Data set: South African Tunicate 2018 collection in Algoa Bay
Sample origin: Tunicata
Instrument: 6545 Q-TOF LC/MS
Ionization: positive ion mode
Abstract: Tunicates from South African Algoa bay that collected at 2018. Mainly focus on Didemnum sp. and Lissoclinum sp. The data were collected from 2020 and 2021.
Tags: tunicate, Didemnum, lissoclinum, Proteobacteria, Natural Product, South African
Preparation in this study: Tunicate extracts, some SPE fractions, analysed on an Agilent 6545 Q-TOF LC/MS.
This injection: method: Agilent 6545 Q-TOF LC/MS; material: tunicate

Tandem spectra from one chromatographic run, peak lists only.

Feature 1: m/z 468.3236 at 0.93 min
{55.0529, 184}
{99.0798, 280}
{133.0870, 255}
{141.0457, 391}
{171.1494, 307}
{175.1321, 254}
{184.0723, 999}
{185.0738, 180}
{223.0882, 263}
{293.1257, 326}
{319.1981, 209}
{348.1602, 260}
{350.2025, 226}
{360.9725, 229}
{437.1354, 283}
{439.2632, 186}
{449.7716, 228}
{468.3243, 237}

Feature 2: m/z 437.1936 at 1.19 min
{58.0628, 203}
{86.0970, 792}
{89.0618, 460}
{96.0488, 80}
{127.0731, 291}
{153.0484, 540}
{166.0625, 161}
{184.1669, 463}
{195.1437, 95}
{204.0758, 370}
{210.1862, 457}
{229.0796, 287}
{243.1035, 304}
{248.1165, 416}
{259.1049, 151}
{304.1186, 111}
{412.1660, 183}
{437.1906, 999}

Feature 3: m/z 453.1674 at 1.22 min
{103.0385, 49}
{104.1053, 64}
{119.0843, 59}
{123.0421, 52}
{130.0636, 56}
{144.0862, 89}
{157.1206, 34}
{184.0731, 218}
{199.1325, 96}
{202.1123, 36}
{219.1718, 47}
{273.7987, 46}
{277.1075, 69}
{283.1703, 43}
{392.7321, 50}
{399.2304, 43}
{409.1601, 39}
{453.1686, 999}

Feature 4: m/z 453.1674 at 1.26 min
{101.0589, 306}
{103.0651, 31}
{104.1080, 318}
{123.0423, 272}
{142.0553, 113}
{167.0729, 184}
{177.1105, 221}
{181.0307, 104}
{184.0729, 749}
{206.0543, 124}
{274.9077, 29}
{308.1854, 225}
{329.1567, 222}
{359.2070, 70}
{406.9541, 33}
{415.2053, 79}
{435.3253, 37}
{453.1680, 999}

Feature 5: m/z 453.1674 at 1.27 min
{55.0561, 613}
{59.0501, 325}
{71.0844, 902}
{96.0801, 860}
{120.0781, 521}
{125.0005, 999}
{130.0625, 578}
{134.1040, 413}
{141.0485, 431}
{142.1321, 312}
{168.0572, 463}
{180.0929, 330}
{183.1578, 648}
{184.0745, 320}
{196.0878, 380}
{261.0368, 386}
{308.2105, 440}
{352.1212, 387}

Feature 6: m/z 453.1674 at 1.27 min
{55.0545, 807}
{76.0474, 533}
{81.0681, 39}
{94.0637, 816}
{105.1107, 935}
{119.0882, 76}
{121.0633, 544}
{141.0486, 315}
{153.0446, 999}
{184.0710, 793}
{186.0907, 545}
{219.9576, 765}
{231.1113, 348}
{298.1658, 330}
{314.8371, 435}
{428.7886, 283}

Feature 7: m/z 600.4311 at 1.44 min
{55.0544, 40}
{57.0714, 52}
{59.0494, 140}
{87.0416, 41}
{101.0592, 999}
{102.0626, 117}
{118.0940, 59}
{131.0690, 59}
{133.0836, 44}
{177.1152, 47}
{184.0722, 79}
{283.2726, 36}
{291.2127, 44}
{298.1590, 44}
{327.1654, 42}
{540.1692, 34}
{547.3544, 50}
{600.4287, 50}

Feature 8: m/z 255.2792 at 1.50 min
{51.9395, 482}
{71.0607, 999}
{71.0940, 14}
{77.0375, 230}
{91.0520, 470}
{98.9824, 193}
{116.0608, 280}
{128.0610, 737}
{128.0923, 16}
{129.0681, 273}
{164.9285, 110}
{178.0766, 148}
{185.0874, 71}
{197.0935, 516}

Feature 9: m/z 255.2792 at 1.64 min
{54.0353, 275}
{54.9365, 603}
{55.9339, 284}
{58.0529, 999}
{58.0736, 30}
{61.0300, 284}
{72.0625, 243}
{80.0485, 259}
{85.0747, 297}
{96.9248, 310}
{104.0624, 433}
{128.0609, 263}

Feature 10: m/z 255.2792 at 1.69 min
{56.0507, 531}
{57.0700, 668}
{58.0532, 604}
{68.9814, 367}
{70.0665, 185}
{71.0613, 999}
{81.0345, 486}
{84.9528, 185}
{144.9380, 205}
{146.9305, 347}
{148.9409, 338}
{166.9292, 87}
{243.1060, 30}

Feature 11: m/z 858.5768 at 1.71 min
{133.0843, 448}
{145.0978, 657}
{177.1112, 653}
{321.2415, 649}
{337.2732, 723}
{340.2543, 580}
{343.2825, 558}
{642.2864, 403}
{754.3044, 999}
{785.9369, 360}
{826.1707, 961}
{835.5518, 375}
{843.9003, 849}
{846.7277, 814}
{847.2231, 948}
{847.7996, 952}
{851.2250, 582}
{858.5792, 749}

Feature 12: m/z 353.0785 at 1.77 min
{81.0685, 411}
{87.0444, 999}
{109.0576, 519}
{121.0994, 274}
{184.0743, 390}
{194.1147, 919}
{259.2522, 106}
{272.2005, 401}
{288.8547, 447}
{305.2119, 781}
{336.8694, 821}

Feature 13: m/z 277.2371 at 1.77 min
{67.0529, 999}
{82.0521, 483}
{107.0840, 271}
{123.0807, 133}
{132.9675, 68}
{137.0579, 304}
{147.8675, 225}
{154.0731, 168}
{165.0672, 629}
{201.0539, 619}

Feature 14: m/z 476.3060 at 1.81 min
{70.0638, 261}
{88.0464, 147}
{89.0594, 342}
{133.0858, 452}
{138.0507, 214}
{141.0454, 112}
{169.0641, 160}
{177.1149, 118}
{184.0715, 999}
{185.0690, 130}
{189.0729, 84}
{216.0856, 82}
{222.1391, 97}
{286.2689, 109}
{345.1330, 90}
{373.2221, 249}
{401.2198, 122}
{434.2465, 97}

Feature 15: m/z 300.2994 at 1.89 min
{55.0161, 61}
{106.0868, 227}
{149.9993, 149}
{161.0826, 173}
{167.0719, 151}
{179.1042, 129}
{183.1161, 205}
{212.1991, 125}
{215.0913, 92}
{229.1218, 130}
{240.2682, 999}
{241.2712, 130}
{244.9269, 68}
{257.0995, 99}
{282.8571, 18}

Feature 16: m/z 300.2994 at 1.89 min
{55.0552, 521}
{57.0712, 228}
{60.0554, 999}
{164.9253, 316}
{191.0827, 180}
{257.0748, 178}

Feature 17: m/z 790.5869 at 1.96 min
{57.0321, 116}
{59.0493, 799}
{60.0519, 102}
{102.0981, 88}
{117.0905, 783}
{133.0840, 175}
{175.1320, 999}
{184.0733, 331}
{233.1757, 177}
{234.1804, 167}
{291.2117, 139}
{301.8404, 201}
{688.4122, 129}
{744.7671, 123}
{773.5516, 135}
{774.5652, 178}
{783.5317, 112}
{790.5903, 667}

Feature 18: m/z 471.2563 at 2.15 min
{58.0647, 324}
{71.0729, 212}
{71.0838, 392}
{86.0952, 914}
{92.0566, 699}
{119.0472, 684}
{141.0479, 215}
{142.0534, 211}
{149.0246, 365}
{155.0840, 273}
{157.0726, 637}
{184.0728, 999}
{185.0737, 311}
{189.0358, 484}
{224.0948, 207}
{328.1415, 228}
{418.4085, 319}
{471.2562, 592}

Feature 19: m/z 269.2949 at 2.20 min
{95.9634, 127}
{97.1000, 58}
{113.9629, 184}
{115.0742, 248}
{127.0723, 222}
{181.9288, 9}
{187.1135, 123}
{195.0903, 60}
{269.2952, 999}

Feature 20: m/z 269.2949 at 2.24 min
{57.0706, 36}
{58.0523, 82}
{69.0684, 71}
{95.0872, 54}
{97.0633, 104}
{127.0746, 76}
{149.0588, 18}
{153.0568, 39}
{157.0982, 92}
{162.8774, 19}
{206.9224, 35}
{222.9166, 18}
{251.1402, 7}
{252.2663, 55}
{252.9123, 40}
{269.2951, 999}

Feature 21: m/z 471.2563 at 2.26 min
{59.0610, 44}
{99.0796, 24}
{103.0368, 70}
{129.9868, 44}
{133.0639, 60}
{184.0729, 367}
{186.0673, 37}
{201.0452, 53}
{203.0927, 74}
{214.0969, 32}
{216.0797, 40}
{244.1045, 23}
{265.1935, 62}
{314.2837, 45}
{337.2290, 21}
{381.2748, 35}
{424.2903, 45}
{471.2555, 999}

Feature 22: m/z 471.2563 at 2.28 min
{89.0593, 30}
{95.0840, 79}
{104.1050, 31}
{139.0786, 19}
{146.9816, 74}
{184.0717, 474}
{185.0737, 48}
{185.1345, 72}
{186.0457, 54}
{186.0718, 164}
{187.0590, 56}
{198.1210, 30}
{211.0919, 37}
{245.0768, 23}
{339.1997, 28}
{371.8675, 116}
{393.2132, 25}
{471.2534, 999}

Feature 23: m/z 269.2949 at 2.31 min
{55.0524, 281}
{56.9651, 339}
{62.9293, 256}
{71.0605, 999}
{77.0366, 48}
{93.0684, 314}
{162.9116, 51}

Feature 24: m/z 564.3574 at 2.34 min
{69.0709, 196}
{89.0595, 999}
{110.0697, 590}
{133.0851, 348}
{157.0803, 122}
{184.0725, 321}
{189.1048, 325}
{216.1724, 163}
{238.0228, 195}
{271.2375, 97}
{311.2570, 130}
{404.2108, 90}
{425.2821, 84}
{447.1034, 220}
{459.2696, 86}
{471.0829, 140}
{472.2261, 85}
{481.2874, 183}

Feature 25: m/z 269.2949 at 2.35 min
{55.0172, 306}
{55.0530, 999}
{57.0689, 844}
{58.0526, 564}
{58.9595, 326}
{71.0616, 325}
{81.0686, 323}
{115.0553, 679}
{128.0608, 243}
{178.9090, 287}

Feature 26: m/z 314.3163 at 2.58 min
{59.0502, 177}
{60.0561, 999}
{105.0688, 365}
{120.8826, 480}
{142.0770, 307}
{155.0840, 254}
{164.9328, 123}
{165.0682, 172}
{168.9417, 462}
{173.0968, 205}

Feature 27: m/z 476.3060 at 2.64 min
{57.0685, 118}
{60.0793, 150}
{86.0975, 307}
{89.0592, 999}
{124.9995, 839}
{133.0875, 311}
{141.0455, 590}
{143.0626, 632}
{155.0617, 222}
{156.0677, 229}
{166.0598, 247}
{168.0326, 181}
{181.0440, 191}
{184.0724, 707}
{224.9523, 480}
{246.0498, 242}
{264.1763, 272}
{321.2794, 151}

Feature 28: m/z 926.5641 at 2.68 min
{133.0841, 730}
{307.1742, 219}
{319.1906, 306}
{320.1965, 234}
{451.2607, 464}
{527.2375, 293}
{589.2914, 420}
{785.5455, 324}
{815.9286, 633}
{847.1938, 79}
{851.3008, 174}
{872.2391, 360}
{880.9819, 67}
{911.5803, 87}
{911.7568, 372}
{915.4722, 602}
{921.9655, 210}
{926.5673, 999}

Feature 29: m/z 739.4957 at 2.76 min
{133.0865, 104}
{177.1100, 28}
{184.0765, 84}
{285.1815, 85}
{518.8529, 92}
{608.4492, 65}
{651.3690, 76}
{653.5848, 118}
{661.9236, 33}
{672.3539, 66}
{708.9601, 25}
{723.2916, 114}
{723.4873, 11}
{724.4235, 13}
{739.4948, 999}

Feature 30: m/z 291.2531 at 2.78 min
{55.0529, 731}
{57.0711, 733}
{67.0546, 628}
{104.1052, 736}
{113.0777, 999}
{117.0687, 549}
{199.1109, 302}
{218.8664, 520}
{225.1380, 682}
{237.1130, 465}
{264.7864, 86}

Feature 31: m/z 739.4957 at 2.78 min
{371.2375, 78}
{525.3074, 102}
{565.1560, 59}
{565.8526, 60}
{621.3493, 49}
{662.0074, 226}
{662.0768, 9}
{693.5123, 105}
{723.4406, 88}
{729.3604, 166}
{739.4982, 999}

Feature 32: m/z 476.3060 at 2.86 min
{72.0786, 186}
{89.0595, 999}
{133.0880, 195}
{177.1097, 274}
{179.0673, 158}
{184.0726, 521}
{185.0744, 79}
{194.9025, 170}
{199.0516, 134}
{221.1382, 302}
{245.1863, 299}
{265.1647, 148}
{370.3208, 93}
{416.2672, 110}
{418.7918, 277}
{437.8086, 96}
{441.1975, 77}
{461.8223, 160}

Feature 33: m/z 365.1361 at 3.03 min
{81.0678, 134}
{124.9965, 75}
{149.0623, 56}
{184.0726, 100}
{184.1676, 75}
{249.8432, 62}
{268.1284, 28}
{289.1402, 44}
{303.3557, 30}
{315.1903, 43}
{349.8599, 42}
{365.1353, 999}

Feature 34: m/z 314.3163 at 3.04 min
{60.0557, 424}
{71.0897, 63}
{86.1068, 62}
{102.0684, 112}
{106.0851, 180}
{151.0750, 62}
{155.0695, 229}
{155.1044, 55}
{173.0823, 57}
{187.1119, 76}
{204.9499, 96}
{240.2691, 999}
{241.2724, 177}
{254.2770, 82}
{255.2878, 68}
{269.1868, 68}
{282.2929, 109}
{297.1837, 75}

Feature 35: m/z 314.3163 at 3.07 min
{55.0551, 97}
{57.0687, 78}
{60.0556, 586}
{83.0845, 65}
{93.0715, 71}
{107.0838, 77}
{150.0978, 98}
{155.0700, 999}
{163.1100, 91}
{173.0781, 64}
{215.0708, 79}
{218.1641, 67}
{240.2675, 502}
{241.2697, 143}
{242.2722, 58}
{255.2837, 71}
{271.2043, 135}
{282.2843, 75}

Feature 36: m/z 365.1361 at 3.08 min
{83.0106, 46}
{85.0975, 25}
{96.0812, 90}
{124.0812, 41}
{135.0428, 60}
{184.0717, 145}
{195.1196, 55}
{227.1778, 110}
{228.8970, 17}
{232.8592, 109}
{243.2094, 67}
{257.2245, 27}
{279.8726, 20}
{305.1311, 67}
{329.8062, 27}
{348.8636, 79}
{349.2908, 47}
{365.1364, 999}

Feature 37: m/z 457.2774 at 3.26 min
{86.1000, 21}
{89.0590, 36}
{90.0637, 7}
{92.0673, 19}
{117.0686, 25}
{119.0845, 12}
{147.1178, 16}
{167.0646, 10}
{168.9647, 12}
{184.0728, 142}
{193.1231, 21}
{222.1561, 24}
{240.0599, 12}
{308.8383, 14}
{331.1996, 7}
{396.3615, 8}
{420.1419, 24}
{457.2756, 999}

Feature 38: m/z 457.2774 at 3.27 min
{89.0600, 25}
{117.9960, 18}
{123.0928, 44}
{133.0841, 20}
{142.0537, 29}
{143.0579, 36}
{158.0492, 26}
{162.1117, 14}
{177.1125, 17}
{184.0728, 134}
{239.1427, 24}
{277.2166, 28}
{291.2309, 28}
{325.2031, 40}
{416.1491, 36}
{416.8422, 32}
{439.8273, 14}
{457.2780, 999}

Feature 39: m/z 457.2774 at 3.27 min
{58.0662, 423}
{86.0953, 999}
{95.0874, 226}
{106.0640, 86}
{124.9983, 81}
{127.0365, 80}
{133.0839, 315}
{141.0498, 361}
{166.1309, 40}
{179.1396, 429}
{179.2018, 11}
{184.0711, 220}
{184.1667, 34}
{258.9103, 96}
{273.8697, 195}
{387.1803, 163}
{457.2753, 492}

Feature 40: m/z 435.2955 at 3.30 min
{55.0546, 35}
{72.0796, 364}
{73.0295, 417}
{83.0486, 408}
{86.0954, 717}
{95.0601, 180}
{111.0436, 999}
{113.0586, 410}
{118.9181, 118}
{155.0261, 401}
{265.1371, 128}
{267.0622, 155}

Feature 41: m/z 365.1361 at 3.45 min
{85.1001, 80}
{89.0592, 110}
{108.0890, 452}
{135.0796, 366}
{136.1160, 285}
{149.1308, 463}
{184.0727, 358}
{184.1729, 152}
{197.0611, 416}
{211.1453, 188}
{232.1947, 265}
{255.2401, 174}
{257.2300, 62}
{276.1647, 332}
{301.2058, 98}
{312.1156, 374}
{331.1916, 109}
{365.1353, 999}

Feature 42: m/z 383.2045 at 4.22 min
{67.0554, 461}
{72.0427, 999}
{82.0734, 642}
{93.0720, 958}
{98.9829, 720}
{120.0798, 798}
{120.1071, 19}
{121.0653, 428}
{139.0525, 956}
{224.2001, 590}
{259.2127, 142}
{273.0958, 274}

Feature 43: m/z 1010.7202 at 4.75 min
{57.0688, 22}
{89.0592, 79}
{90.0625, 22}
{104.1058, 26}
{133.0857, 46}
{177.1111, 33}
{221.1377, 22}
{248.1602, 24}
{530.3250, 20}
{669.5095, 21}
{811.4879, 93}
{812.4900, 83}
{833.3274, 21}
{960.0761, 30}
{993.7007, 28}
{994.6929, 22}
{1008.9581, 25}
{1010.7177, 999}

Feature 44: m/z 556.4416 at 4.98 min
{73.0633, 182}
{87.0421, 569}
{89.0590, 808}
{133.0854, 999}
{177.1092, 289}
{178.1150, 231}
{184.0731, 777}
{186.0776, 228}
{200.1231, 262}
{218.0631, 229}
{257.2437, 370}
{258.2476, 545}
{274.1209, 217}
{279.1583, 205}
{371.2245, 195}
{437.9661, 174}
{476.2471, 356}
{556.4426, 366}

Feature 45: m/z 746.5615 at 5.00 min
{89.0599, 224}
{90.0630, 110}
{133.0849, 727}
{177.1112, 478}
{184.0734, 338}
{221.1371, 113}
{239.1457, 91}
{263.1462, 83}
{265.1615, 128}
{295.6983, 85}
{374.2462, 114}
{547.3327, 523}
{548.3328, 245}
{666.7772, 87}
{689.4282, 76}
{699.7155, 120}
{740.7519, 106}
{746.5610, 999}

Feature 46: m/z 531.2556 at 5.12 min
{72.0893, 188}
{73.0634, 60}
{86.0993, 69}
{103.0369, 116}
{125.1085, 73}
{141.0460, 131}
{147.0636, 115}
{163.1096, 182}
{177.1138, 145}
{184.0732, 313}
{186.0741, 95}
{216.0853, 129}
{238.0622, 144}
{277.1711, 122}
{451.2948, 83}
{459.1348, 74}
{484.0963, 61}
{531.2573, 999}

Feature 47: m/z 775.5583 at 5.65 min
{60.0790, 16}
{85.1009, 32}
{86.0998, 21}
{184.0729, 999}
{186.0767, 43}
{214.2219, 15}
{234.1424, 29}
{253.1411, 51}
{272.0910, 20}
{364.2944, 27}
{550.3815, 26}
{600.8967, 22}
{640.4333, 14}
{716.0500, 30}
{718.9818, 27}
{757.5559, 28}
{764.7472, 49}
{775.5585, 206}

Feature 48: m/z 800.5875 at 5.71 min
{104.1060, 53}
{105.1105, 13}
{132.1012, 37}
{184.0735, 71}
{331.1968, 6}
{333.2434, 17}
{454.1536, 7}
{490.2387, 6}
{591.3605, 19}
{666.3196, 12}
{671.3989, 6}
{696.4337, 14}
{716.4849, 8}
{721.4976, 11}
{741.5258, 10}
{759.3898, 12}
{786.5310, 6}
{800.5872, 999}

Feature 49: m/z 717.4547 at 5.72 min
{89.0577, 28}
{133.0838, 17}
{184.0730, 98}
{185.0742, 18}
{236.1368, 39}
{349.1980, 27}
{381.3094, 23}
{405.2248, 28}
{505.5681, 14}
{574.7390, 34}
{585.1652, 16}
{634.2096, 15}
{641.9512, 14}
{659.4132, 12}
{678.4625, 22}
{700.4150, 18}
{701.6611, 11}
{717.4529, 999}

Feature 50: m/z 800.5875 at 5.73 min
{104.1060, 159}
{118.0835, 18}
{133.0847, 96}
{184.0700, 91}
{196.0727, 24}
{230.1541, 31}
{277.1758, 48}
{413.3727, 46}
{480.7142, 20}
{500.3397, 20}
{583.4432, 18}
{591.3549, 55}
{605.5427, 21}
{623.4136, 22}
{664.0543, 22}
{678.2407, 18}
{717.9339, 17}
{800.5858, 999}

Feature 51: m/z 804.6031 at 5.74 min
{83.0831, 25}
{85.1014, 35}
{87.0430, 57}
{89.0595, 999}
{90.0627, 24}
{95.0837, 39}
{98.0962, 29}
{104.1058, 40}
{117.0898, 33}
{131.0690, 92}
{133.0852, 257}
{177.1116, 76}
{184.0731, 707}
{233.1144, 49}
{306.3109, 41}
{458.2131, 37}
{626.4122, 23}
{655.3977, 23}

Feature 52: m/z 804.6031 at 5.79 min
{89.0595, 513}
{91.0741, 123}
{131.0692, 118}
{133.0858, 668}
{177.1136, 136}
{184.0740, 928}
{185.0768, 133}
{265.1619, 158}
{267.1674, 132}
{309.1875, 156}
{366.3069, 147}
{524.1685, 93}
{591.3558, 781}
{592.3610, 216}
{593.3600, 240}
{787.5726, 136}
{793.0509, 191}
{804.6045, 999}

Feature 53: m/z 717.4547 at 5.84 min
{80.9486, 11}
{90.0629, 10}
{184.0732, 50}
{187.0508, 13}
{199.1238, 12}
{221.1393, 16}
{258.1461, 19}
{311.2953, 15}
{335.2690, 9}
{414.2637, 8}
{573.3451, 14}
{613.3175, 19}
{651.3207, 8}
{658.3937, 10}
{684.9727, 12}
{702.6505, 19}
{710.9897, 9}
{717.4526, 999}

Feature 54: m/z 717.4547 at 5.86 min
{60.0797, 14}
{71.0840, 17}
{89.0596, 176}
{90.0625, 19}
{100.0739, 16}
{177.1108, 17}
{184.0730, 244}
{233.0571, 22}
{250.1955, 25}
{259.1524, 23}
{293.2057, 19}
{335.2119, 20}
{349.2020, 23}
{405.2246, 21}
{432.9151, 18}
{606.3956, 17}
{623.3863, 23}
{717.4531, 999}

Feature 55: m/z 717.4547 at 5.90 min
{89.0582, 50}
{115.0674, 40}
{133.0853, 139}
{177.1152, 150}
{184.0731, 539}
{233.1717, 76}
{397.2386, 61}
{398.2485, 75}
{399.2867, 41}
{435.3688, 52}
{503.3032, 46}
{504.3133, 135}
{505.3161, 38}
{659.4489, 46}
{687.0714, 42}
{689.4443, 49}
{701.4687, 50}
{717.4558, 999}

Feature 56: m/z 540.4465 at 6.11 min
{89.0599, 999}
{126.0677, 119}
{133.0848, 882}
{135.1039, 132}
{145.0979, 116}
{169.0968, 57}
{173.0744, 52}
{177.1114, 366}
{184.0726, 563}
{185.0739, 72}
{195.1233, 56}
{199.0511, 57}
{240.0968, 53}
{251.1657, 49}
{327.2006, 817}
{328.2060, 205}
{329.2158, 88}
{428.1150, 76}

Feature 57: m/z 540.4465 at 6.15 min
{73.0647, 67}
{89.0594, 910}
{90.0624, 74}
{133.0854, 999}
{134.0876, 130}
{155.0961, 114}
{177.1105, 247}
{178.1176, 72}
{184.0734, 304}
{221.1379, 117}
{239.1474, 122}
{244.1321, 70}
{270.0793, 122}
{327.2023, 802}
{328.2011, 131}
{416.3477, 67}
{487.7033, 80}
{523.4132, 74}

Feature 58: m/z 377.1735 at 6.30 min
{57.0668, 95}
{67.0555, 57}
{71.0838, 137}
{85.1033, 78}
{89.0597, 395}
{95.0499, 34}
{127.0530, 93}
{133.0859, 209}
{151.0936, 121}
{177.1114, 86}
{195.1238, 157}
{251.0474, 999}
{252.0473, 176}
{277.1954, 64}
{301.1750, 127}
{348.2843, 58}
{360.2730, 52}
{377.1685, 116}

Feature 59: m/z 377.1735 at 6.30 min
{77.0374, 999}
{85.1002, 213}
{107.0510, 116}
{109.1012, 84}
{112.9987, 142}
{135.0795, 221}
{152.0616, 330}
{153.0691, 106}
{157.0022, 240}
{167.0868, 123}
{175.0151, 251}
{182.0722, 73}
{194.1076, 79}
{225.1253, 293}
{233.0374, 77}
{239.0432, 97}
{251.0462, 211}
{268.2115, 133}

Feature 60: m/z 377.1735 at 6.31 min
{51.0221, 351}
{77.0395, 999}
{82.9945, 69}
{91.0543, 43}
{93.0710, 131}
{95.0477, 241}
{103.0530, 224}
{151.0547, 327}
{152.0602, 60}
{168.0596, 638}
{169.0608, 194}
{175.0165, 298}
{212.1452, 179}
{215.0238, 179}
{224.0595, 20}
{262.1215, 72}

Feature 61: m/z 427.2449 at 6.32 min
{57.0717, 8}
{70.0277, 172}
{123.1134, 96}
{139.0749, 113}
{171.0049, 105}
{184.0729, 170}
{225.2185, 106}
{225.2624, 16}
{253.1944, 117}
{309.2799, 137}
{315.1545, 292}
{331.1798, 35}
{338.7762, 64}
{365.1743, 12}
{373.1011, 19}
{385.1991, 43}
{388.2700, 53}
{427.2438, 999}

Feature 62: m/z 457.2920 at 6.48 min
{55.0532, 717}
{56.0481, 999}
{72.0803, 196}
{73.0267, 222}
{89.0607, 946}
{89.1117, 28}
{105.0683, 443}
{120.0866, 785}
{124.0216, 655}
{168.0667, 848}
{178.8443, 339}
{182.0694, 210}
{300.2703, 371}
{360.2661, 514}

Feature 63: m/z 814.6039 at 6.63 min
{104.1063, 61}
{184.0730, 196}
{185.0751, 24}
{206.0894, 13}
{207.9959, 13}
{249.1819, 17}
{407.1647, 15}
{408.1750, 12}
{501.7164, 15}
{634.5209, 16}
{724.3098, 13}
{729.6404, 12}
{755.5035, 13}
{756.2023, 19}
{767.5614, 26}
{780.5441, 17}
{799.5992, 12}
{814.6044, 999}

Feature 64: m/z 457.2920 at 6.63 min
{104.0416, 31}
{119.0862, 30}
{171.0064, 27}
{187.0936, 26}
{195.1194, 10}
{243.1006, 14}
{244.2239, 9}
{249.0532, 9}
{275.1609, 14}
{313.1409, 8}
{315.1555, 12}
{395.2903, 13}
{399.2181, 28}
{413.2273, 26}
{426.2085, 9}
{441.3124, 16}
{443.3227, 11}
{457.2921, 999}

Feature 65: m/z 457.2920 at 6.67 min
{57.0319, 248}
{57.0687, 922}
{59.0497, 428}
{73.0312, 422}
{99.0412, 395}
{107.0844, 205}
{113.0950, 785}
{123.1152, 328}
{141.0531, 413}
{143.0824, 115}
{157.0987, 563}
{255.8703, 105}
{280.1826, 110}
{340.1345, 116}
{342.8445, 195}
{345.2852, 678}
{428.2442, 800}
{457.2948, 999}

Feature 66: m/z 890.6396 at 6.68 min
{89.0599, 224}
{133.0850, 334}
{184.0717, 112}
{221.1395, 206}
{283.2623, 854}
{284.2617, 76}
{329.3023, 74}
{551.3113, 115}
{631.4962, 128}
{638.2754, 85}
{756.5875, 103}
{769.0513, 168}
{793.5261, 72}
{803.9355, 87}
{830.8577, 147}
{873.6170, 130}
{874.6201, 166}
{890.6401, 999}

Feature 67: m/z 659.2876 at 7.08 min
{121.0998, 20}
{133.0868, 19}
{184.0707, 156}
{195.1358, 45}
{217.1265, 45}
{232.1258, 19}
{287.2137, 15}
{326.3390, 26}
{362.2739, 17}
{386.3947, 14}
{394.2901, 13}
{448.3831, 20}
{504.3471, 11}
{516.0530, 16}
{571.1285, 21}
{642.5413, 12}
{653.5113, 12}
{659.2872, 999}

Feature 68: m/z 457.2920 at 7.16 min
{64.9778, 65}
{85.0265, 34}
{111.0829, 64}
{116.0509, 73}
{171.0043, 37}
{184.0742, 108}
{196.0786, 30}
{237.1094, 36}
{257.1950, 59}
{260.1535, 48}
{266.2816, 68}
{299.1376, 32}
{311.1320, 65}
{315.1568, 291}
{316.1611, 133}
{357.2255, 27}
{373.3438, 32}
{457.2927, 999}

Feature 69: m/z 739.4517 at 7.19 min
{133.0835, 23}
{152.1160, 23}
{184.0741, 52}
{309.2793, 22}
{313.2802, 14}
{572.7053, 15}
{591.3782, 15}
{603.3021, 22}
{640.5594, 16}
{682.4699, 16}
{683.5037, 16}
{703.4750, 170}
{704.4764, 107}
{705.4803, 24}
{708.5172, 16}
{725.4684, 14}
{730.6539, 25}
{739.4518, 999}

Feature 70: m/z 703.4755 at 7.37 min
{67.0531, 19}
{104.1087, 11}
{143.0701, 12}
{146.9834, 8}
{184.0729, 113}
{186.0762, 8}
{186.1344, 7}
{283.1333, 8}
{313.2154, 14}
{335.2173, 36}
{341.1389, 14}
{391.2451, 45}
{417.0982, 7}
{503.3360, 7}
{648.4700, 14}
{677.6887, 7}
{687.5204, 7}
{703.4758, 999}

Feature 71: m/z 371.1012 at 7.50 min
{73.0464, 999}
{74.0471, 64}
{88.0197, 62}
{96.0909, 77}
{132.0560, 138}
{133.0122, 140}
{191.0004, 118}
{192.0076, 63}
{204.0022, 47}
{206.9935, 94}
{209.0416, 54}
{209.9934, 107}
{223.0152, 40}
{234.9766, 105}
{248.9846, 66}
{250.9675, 118}
{252.9619, 64}
{256.0953, 53}

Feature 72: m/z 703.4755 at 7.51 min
{184.0727, 19}
{703.4764, 999}

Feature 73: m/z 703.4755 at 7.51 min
{96.0883, 7}
{184.0725, 94}
{335.2185, 63}
{336.2223, 13}
{391.2441, 31}
{392.2516, 7}
{575.3505, 11}
{591.3527, 7}
{703.4758, 999}

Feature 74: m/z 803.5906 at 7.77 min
{86.0972, 18}
{171.0626, 10}
{184.0729, 999}
{185.0764, 79}
{207.9972, 18}
{336.9681, 10}
{555.2621, 12}
{621.4683, 14}
{717.5688, 17}
{791.3919, 11}
{803.5908, 223}
